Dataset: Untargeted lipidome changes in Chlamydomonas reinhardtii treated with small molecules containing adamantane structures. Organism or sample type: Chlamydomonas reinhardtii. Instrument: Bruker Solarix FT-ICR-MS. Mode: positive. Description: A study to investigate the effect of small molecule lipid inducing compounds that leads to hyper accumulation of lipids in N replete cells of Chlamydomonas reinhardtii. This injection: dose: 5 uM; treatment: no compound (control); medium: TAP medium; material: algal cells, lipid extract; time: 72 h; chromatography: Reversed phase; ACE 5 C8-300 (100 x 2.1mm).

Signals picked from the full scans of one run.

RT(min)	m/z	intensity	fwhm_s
29.36	1936.342	6.0e6	14
29.36	871.508	3.2e6	6
29.36	1944.744	3.0e6	14
29.37	647.957	2.6e6	3
29.37	763.601	2.6e6	5
29.37	647.487	2.1e6	3
29.44	647.848	2.3e6	5
29.45	794.632	2.3e6	13
29.50	1923.917	3.1e6	13
29.51	871.505	2.7e6	13
29.51	1264.250	2.0e6	29
29.53	1936.383	6.1e6	13
29.53	1928.054	4.5e6	13
29.53	648.414	2.0e6	7
29.53	1265.203	2.0e6	7
29.53	647.473	2.0e6	5
29.55	734.575	3.5e6	5
29.56	1932.210	5.4e6	13
29.60	1265.263	2.1e6	11
29.62	1940.575	4.7e6	13
29.63	821.646	3.5e6	49
29.64	1936.354	6.3e6	6
29.64	1928.025	4.5e6	6
29.64	1944.758	2.9e6	6
29.64	1923.888	2.9e6	6
29.64	1248.754	1.9e6	25
29.65	648.381	2.0e6	9
29.66	748.461	2.3e6	91
29.67	648.353	1.9e6	5
29.70	794.615	3.7e6	9
29.76	1944.782	2.9e6	25
29.77	1940.569	4.7e6	26
29.77	1923.911	3.0e6	25
29.80	1936.379	6.0e6	25
29.89	1932.204	5.5e6	26
29.91	822.626	2.1e6	18
29.91	795.643	2.0e6	4
29.96	735.556	2.3e6	17
29.98	762.585	5.1e6	4
29.98	734.536	4.9e6	10
